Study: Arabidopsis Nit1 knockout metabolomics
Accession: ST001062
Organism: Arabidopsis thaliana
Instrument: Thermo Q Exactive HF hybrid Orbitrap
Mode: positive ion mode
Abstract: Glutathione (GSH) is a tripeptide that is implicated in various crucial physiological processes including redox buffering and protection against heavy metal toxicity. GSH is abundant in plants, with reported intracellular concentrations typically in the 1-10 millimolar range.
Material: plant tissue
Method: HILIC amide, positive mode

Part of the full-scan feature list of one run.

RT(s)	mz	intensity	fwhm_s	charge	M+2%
416	234.1258	1.6e6	13	1	5
417	210.8825	1.4e6	8	-	-
417	229.0663	9.2e5	3	-	-
417	126.9209	1.3e6	9	-	-
418	88.0758	2.0e6	4	-	-
419	196.1809	4.4e6	2	1	-
419	100.0758	5.4e6	3	-	-
419	88.0758	4.8e6	2	-	-
420	74.0965	3.7e6	3	-	-
420	130.0864	3.6e6	2	1	25
420	147.0476	1.5e6	3	-	-
420	164.0742	1.4e6	3	-	-
420	353.1712	1.4e6	7	1	-
420	133.0683	1.2e6	3	-	-
421	88.0758	5.5e6	2	-	-
422	282.1780	3.9e6	2	1	-
422	291.2345	2.4e6	2	1	-
422	126.1368	2.3e6	3	-	-
422	273.1215	1.5e6	2	-	-
422	128.1402	1.3e6	3	-	-
422	266.2232	1.2e6	2	-	-
422	113.1075	9.3e5	29	-	-
422	132.1020	6.9e6	1	-	-
422	100.0758	5.4e6	1	-	-
422	74.0965	3.5e6	2	-	-
422	474.1614	1.2e6	2	1	-
422	229.0663	9.5e5	3	-	-
422	222.1968	2.0e6	3	1	-
423	261.1562	2.8e6	3	1	-
423	217.1187	8.5e5	4	1	-
423	188.1107	1.7e6	22	-	-
424	208.0140	7.4e6	3	1	13
424	291.9755	1.0e6	3	-	-
424	171.1130	8.9e5	3	-	-
424	69.0701	8.1e5	3	-	-
424	441.1794	2.1e6	2	1	-
424	118.0655	1.6e6	8	-	-
424	479.1350	1.0e6	2	1	-
425	131.1293	9.3e5	4	-	-
426	133.1055	2.3e6	2	1	-
426	88.0758	6.0e6	6	-	-
426	74.0966	3.5e6	5	-	-
426	290.0641	1.2e6	4	1	-
426	332.1345	2.5e6	7	1	3
427	354.1189	6.3e6	3	1	2
427	392.0748	1.8e6	3	1	9
427	131.1293	1.3e6	3	-	-
427	207.0655	1.3e6	3	1	-
427	194.1178	9.0e5	4	-	-
427	321.0951	3.7e6	4	1	-
428	440.1769	1.2e6	3	-	-
428	461.1063	1.1e6	4	1	-
429	146.1654	4.3e6	23	-	-
429	129.1215	5.9e6	3	1	-
429	146.0636	5.8e6	12	-	-
429	307.0794	1.2e6	3	1	5
430	208.1812	3.8e6	3	1	-
430	342.1414	3.3e6	3	1	-
430	326.1449	2.8e6	2	1	-
430	380.0973	1.7e6	3	1	7
430	396.1772	1.4e6	2	1	-
430	180.0882	1.3e6	3	-	-
430	347.0745	9.6e5	2	1	-
431	252.2074	5.8e6	2	1	-
431	74.0966	3.8e6	14	-	-
432	118.0864	7.0e6	6	-	-
432	325.1399	2.2e6	2	-	-
432	118.0653	1.4e6	7	-	-
432	793.3300	1.2e6	2	1	12
432	323.0567	3.4e6	3	1	10
433	100.0759	5.8e6	16	-	-
433	576.2297	2.9e6	2	1	-
433	335.0743	2.0e6	7	1	-
433	504.0437	1.4e6	2	1	20
433	483.1144	1.4e6	2	1	9
433	466.0879	9.9e5	2	1	-
433	597.1590	9.8e5	2	1	-
433	117.1025	8.9e5	3	-	-
433	386.1309	5.9e6	2	1	7
433	224.0777	5.3e6	2	1	8
433	541.9998	1.8e6	2	1	28
433	146.0813	1.4e6	5	1	-
433	303.1933	1.2e6	2	1	-
434	256.2024	1.7e6	2	1	-
435	282.1202	7.4e6	2	1	-
435	320.0762	8.8e5	2	1	-
436	217.1187	2.2e6	3	1	-
436	215.0506	1.0e6	2	-	-
436	72.0809	5.9e6	1	-	-
436	100.0759	5.3e6	2	-	-
436	70.0653	1.7e6	1	-	-
437	176.0111	5.6e6	2	-	-
437	393.0800	1.1e6	2	-	-
437	133.0321	2.2e6	3	-	-
437	300.0486	1.1e6	3	-	-
437	70.0653	6.4e6	3	1	-
437	158.0613	5.8e6	4	1	5
437	118.0687	5.3e6	3	1	5
437	271.1513	4.9e6	3	1	9
437	439.2195	3.1e6	3	1	-
438	100.0760	5.0e6	2	-	-
439	146.0636	6.4e6	20	-	-
439	305.1212	5.9e6	3	1	-
439	123.0555	3.7e6	2	1	-
439	484.1857	1.1e6	2	-	-
439	288.1039	6.1e6	2	1	-
439	422.1664	3.7e6	3	1	-
439	443.0958	2.1e6	4	1	-
439	156.0424	1.5e6	4	-	-
439	279.1111	1.1e6	4	-	-
440	86.0600	1.2e6	2	-	-
440	134.0814	9.1e5	3	-	-
441	432.1870	1.5e6	3	1	-
441	225.0760	1.5e6	3	-	-
441	263.0533	6.8e6	2	1	6
441	244.2136	6.3e6	2	1	-
441	309.0410	2.7e6	2	1	9
441	247.0792	2.2e6	2	1	-
441	87.0636	8.9e5	3	-	-
442	88.0760	4.7e6	4	-	-
443	197.0326	4.1e6	3	1	7
443	141.0660	5.5e6	3	1	-
443	181.0586	4.5e6	3	1	-
444	380.0778	2.5e6	3	1	11
444	234.0201	1.8e6	4	-	-
444	492.1485	1.6e6	2	-	-
444	127.0392	1.5e6	12	-	-
444	364.1040	1.1e6	3	-	-
444	413.0487	6.2e6	3	1	6
444	375.0927	5.6e6	3	1	4
444	123.0669	3.5e6	2	-	-
444	397.0748	3.0e6	3	1	-
444	284.0900	1.2e6	4	-	-
444	379.0828	1.1e6	3	-	-
444	248.0324	1.0e6	3	-	-
444	160.0970	1.0e6	3	-	-
444	476.1745	8.7e5	2	1	-
444	212.1761	6.2e6	3	1	-
444	118.0653	1.5e6	17	-	-
444	363.0694	1.3e6	3	-	-
444	291.1667	1.1e6	8	1	-
444	246.1340	8.6e5	8	1	-
445	305.1212	5.2e6	4	1	-
445	100.0759	5.2e6	7	-	-
445	253.0589	5.1e6	3	1	7
445	237.0848	2.3e6	2	-	-
445	319.0795	1.9e6	2	-	-
445	85.0286	1.7e6	6	-	-
445	383.1167	1.3e6	8	-	-
445	215.1024	1.1e6	4	-	-
445	427.1219	8.7e5	3	1	-
445	405.1164	8.1e5	4	-	-
445	116.0708	1.6e6	4	-	-
446	198.0975	3.5e6	13	-	-
447	233.0248	5.6e6	5	1	8
447	244.0796	4.0e6	6	-	-
447	124.0872	3.6e6	2	-	-
447	116.0708	2.8e6	4	-	-
447	350.0866	2.7e6	3	1	8
447	145.0498	2.5e6	10	1	-
447	184.0584	2.1e6	2	-	-
447	200.0324	1.9e6	2	-	-
447	359.0855	9.9e5	2	-	-
447	140.0684	8.5e5	5	-	-
447	279.1110	8.1e5	3	-	-
447	252.0306	4.7e6	2	1	8
447	274.0126	3.4e6	2	-	-
447	236.0566	2.4e6	2	-	-
447	201.1714	2.3e6	2	-	-
447	130.0501	1.9e6	4	-	-
447	356.1569	1.5e6	2	1	-
447	258.0385	1.2e6	2	-	-
447	337.0899	1.1e6	2	-	-
447	289.9867	1.1e6	2	-	-
448	214.0751	5.1e6	3	1	6
448	131.1293	3.5e6	3	1	-
448	72.0446	2.7e6	3	-	-
448	134.0813	2.5e6	5	1	-
449	100.0759	5.2e6	7	-	-
450	217.0509	5.0e6	3	1	-
450	147.0897	3.0e6	2	1	-
450	339.0483	2.6e6	3	1	-
450	199.1809	2.1e6	2	1	-
450	128.0820	8.3e5	3	-	-
451	118.0864	5.6e6	4	-	-
451	490.0280	4.1e6	2	1	18
451	328.1396	3.8e6	2	1	-
451	553.1804	3.6e6	2	1	-
451	537.2063	2.9e6	2	1	7
451	410.0711	2.0e6	3	1	14
451	323.0742	1.9e6	3	1	-
451	474.0540	1.7e6	4	1	13
451	394.0971	1.7e6	3	1	-
451	512.0100	1.6e6	4	1	25
451	527.9841	1.5e6	4	1	27
451	286.1501	1.4e6	4	1	-
451	219.1342	1.3e6	3	-	-
451	204.0869	1.2e6	6	-	-
451	332.1343	1.1e6	3	1	-
451	314.1450	1.1e6	4	-	-
451	188.1284	9.8e5	4	-	-
451	213.1239	9.7e5	3	-	-
451	139.0392	9.6e5	3	-	-
451	237.0875	8.8e5	2	-	-
451	277.1222	8.8e5	2	-	-
451	452.0721	5.9e6	2	1	12
451	240.1268	2.8e6	3	1	2
451	353.1714	2.4e6	3	1	-
451	142.0688	2.1e6	2	-	-
451	246.1340	1.8e6	2	-	-
451	158.0814	1.3e6	2	-	-
451	497.1300	1.2e6	3	1	-
451	96.0810	8.4e5	3	-	-
452	280.1759	5.2e6	3	1	-
452	98.0602	3.4e6	1	1	-
452	102.0552	2.1e6	2	-	-
452	120.0657	2.0e6	3	-	-
452	160.1083	1.5e6	2	-	-
452	203.1393	9.9e5	2	-	-
452	399.0695	5.0e6	2	1	-
452	299.0558	2.1e6	3	1	-
452	378.1400	1.1e6	3	-	-
453	182.0816	4.6e6	2	1	-
453	98.0602	4.6e6	1	1	-
453	383.0955	3.8e6	2	1	-
453	349.0902	3.3e6	5	1	-
453	333.1162	6.9e6	2	1	-
453	100.0759	4.8e6	4	-	-
453	160.0793	4.4e6	26	1	-
453	250.0150	3.3e6	1	-	-
453	249.0375	3.0e6	2	-	-
453	258.1140	2.9e6	2	-	-
453	203.2234	2.8e6	2	1	-
453	244.0796	1.9e6	2	-	-
453	321.0376	1.3e6	2	-	-
453	527.1801	9.8e5	3	1	-
453	215.1504	9.4e5	3	-	-
453	131.1293	9.0e5	3	-	-
453	308.0828	8.4e5	2	-	-
453	140.0683	8.1e5	2	-	-
453	154.0953	4.4e6	2	-	-
453	74.0966	3.9e6	9	-	-
453	236.1318	2.3e6	3	1	-
453	497.9943	2.1e6	2	1	25
453	496.0359	1.8e6	2	1	12
454	72.0809	6.1e6	2	-	-
454	100.0758	4.6e6	2	-	-
454	64.0160	5.3e6	2	-	-
454	86.0602	2.5e6	2	-	-
455	298.0255	1.3e6	2	-	-
455	72.0809	7.0e6	3	1	-
455	158.9643	4.8e6	3	-	-
455	362.9269	1.3e6	2	-	-
455	430.9145	8.5e5	2	-	-
455	230.0379	8.4e5	2	-	-
455	362.0707	5.5e6	4	-	-
455	550.0080	4.4e6	4	1	13
455	324.0105	2.7e6	3	-	-
455	184.0406	2.6e6	4	-	-
455	617.9953	1.6e6	3	1	14
455	294.9394	1.6e6	2	-	-
455	391.9980	1.5e6	3	-	-
455	296.0097	1.3e6	3	-	-
455	200.9750	1.2e6	4	-	-
455	228.0223	1.2e6	3	-	-
455	242.9856	1.1e6	4	-	-
455	268.9624	8.8e5	3	-	-
456	86.0602	4.1e6	2	-	-
456	116.0657	1.0e6	3	-	-
456	148.0347	1.0e6	4	-	-
456	348.0552	9.9e5	4	-	-
456	162.0585	6.7e6	6	-	-
456	236.0718	5.0e6	5	1	-
457	70.0653	7.6e6	4	-	-
457	221.0036	4.0e6	4	-	-
457	225.0349	3.2e6	5	-	-
457	271.0404	1.6e6	5	-	-
457	200.0180	1.3e6	4	-	-
457	174.0141	1.1e6	4	-	-
457	178.9929	3.6e6	6	-	-
457	168.0456	2.2e6	6	-	-
457	154.1679	2.0e6	5	-	-
457	276.0033	1.8e6	6	-	-
457	274.0901	1.6e6	6	-	-
457	195.0243	1.6e6	5	-	-
457	218.0283	9.7e5	4	-	-
457	240.0846	8.9e5	5	-	-
457	446.0226	8.5e5	6	-	-
457	251.1370	8.2e5	2	-	-
457	229.0856	7.3e6	6	-	-
457	87.0442	6.8e6	3	-	-
457	72.0809	6.5e6	3	-	-
457	64.0161	6.4e6	3	-	-
457	153.1586	4.4e6	3	-	-
457	468.0046	2.5e6	5	1	-
457	114.0375	1.3e6	6	-	-
457	182.0306	1.2e6	6	-	-
457	237.1211	1.2e6	2	-	-
457	109.0263	1.1e6	2	-	-
458	178.0357	5.0e6	6	1	-
458	132.0479	4.1e6	6	-	-
458	180.0745	1.7e6	4	-	-
458	130.0323	9.9e5	4	-	-
458	118.0322	9.4e5	5	-	-
458	138.0527	4.9e6	4	1	-
458	344.0839	2.0e6	5	-	-
458	170.0484	2.0e6	5	-	-
458	240.0506	1.9e6	5	-	-
458	286.1401	1.8e6	6	1	-
458	329.1379	9.2e5	4	-	-
458	130.0864	4.2e6	5	1	-
458	414.1047	2.7e6	2	-	-
458	375.1532	1.2e6	4	-	-
458	69.0337	1.2e6	3	-	-
458	445.0928	1.2e6	3	-	-
458	188.0556	8.7e5	4	-	-
459	215.1393	7.6e6	7	1	-
459	319.1004	6.8e6	4	1	-
459	308.1221	6.2e6	2	1	-
459	100.0758	5.4e6	4	-	-
459	244.0795	4.0e6	2	-	-
459	347.1317	2.8e6	6	1	-
459	205.0685	2.8e6	4	1	-
459	349.1111	2.6e6	3	-	-
459	275.0673	2.5e6	2	-	-
459	331.1001	2.2e6	4	-	-
459	182.0788	1.8e6	4	-	-
459	192.0303	1.8e6	5	-	-
459	342.1763	1.7e6	6	-	-
459	230.1584	1.4e6	3	-	-
459	440.0509	1.3e6	6	-	-
459	211.0691	1.2e6	2	-	-
459	258.1138	1.2e6	2	-	-
459	210.0375	1.1e6	3	-	-
459	693.0715	8.7e5	2	-	-
459	158.0925	6.7e6	3	1	-
459	327.1224	6.0e6	3	1	-
459	160.0970	5.1e6	6	-	-
459	532.1677	4.2e6	2	1	-
459	250.0148	3.9e6	2	-	-
459	64.0160	3.7e6	3	-	-
459	315.1224	3.4e6	3	1	19
459	316.1606	2.6e6	6	-	-
459	347.0955	2.2e6	3	-	-
459	213.0371	1.7e6	3	-	-
459	80.2772	1.7e6	4	-	-
459	243.0479	1.6e6	3	-	-
459	390.1373	1.2e6	4	-	-
459	80.2787	1.1e6	4	-	-
459	346.0958	1.0e6	2	-	-
459	218.1026	9.9e5	7	-	-
459	333.1166	9.5e5	4	-	-
459	180.0494	9.2e5	3	-	-
459	324.0939	9.1e5	3	-	-
459	225.0759	8.3e5	2	-	-
460	257.1169	1.3e6	4	-	-
460	85.0285	1.3e6	4	-	-
460	444.1150	1.2e6	4	-	-
460	101.0599	8.4e5	5	-	-
460	180.0868	3.7e6	5	-	-
460	219.0266	2.8e6	2	-	-
460	145.0497	1.3e6	5	-	-
460	127.0392	8.1e5	4	-	-
460	154.1557	2.1e6	3	-	-
460	66.1157	1.7e6	2	-	-
461	263.0741	5.5e6	2	1	-
461	278.0639	2.8e6	1	-	-
461	512.2068	1.8e6	3	1	-
461	68.1298	9.8e5	2	-	-
461	337.0899	6.5e6	4	1	7
461	249.0374	5.6e6	4	-	-
461	74.0965	4.7e6	4	-	-
461	187.0368	2.9e6	3	-	-
461	225.0849	1.9e6	3	-	-
461	113.0000	1.6e6	3	-	-
461	131.1293	1.3e6	8	-	-
461	69.2708	1.2e6	2	-	-
461	259.1405	8.8e5	4	-	-
461	177.1235	8.7e5	2	-	-
461	488.1407	8.6e5	2	-	-
462	227.1393	6.7e6	4	1	-
462	491.1642	4.6e6	2	1	-
462	302.1350	2.3e6	4	-	-
462	531.1903	2.0e6	2	1	-
462	113.1075	1.0e6	13	-	-
462	163.0603	9.2e5	4	-	-
462	344.1921	9.1e5	4	-	-
462	335.1608	8.1e5	2	-	-
462	124.0395	6.3e6	2	1	-
462	300.1657	5.6e6	2	1	-
462	272.1343	4.1e6	2	1	-
462	255.1078	2.9e6	2	-	-
462	430.1746	2.3e6	2	-	-
462	434.1122	1.6e6	2	1	-
462	507.1384	1.1e6	2	-	-
462	210.0975	1.0e6	3	-	-
462	102.1279	1.0e6	48	-	-
462	315.0990	8.6e5	2	-	-
462	423.0728	5.9e6	2	1	10
462	228.1081	5.5e6	3	1	-
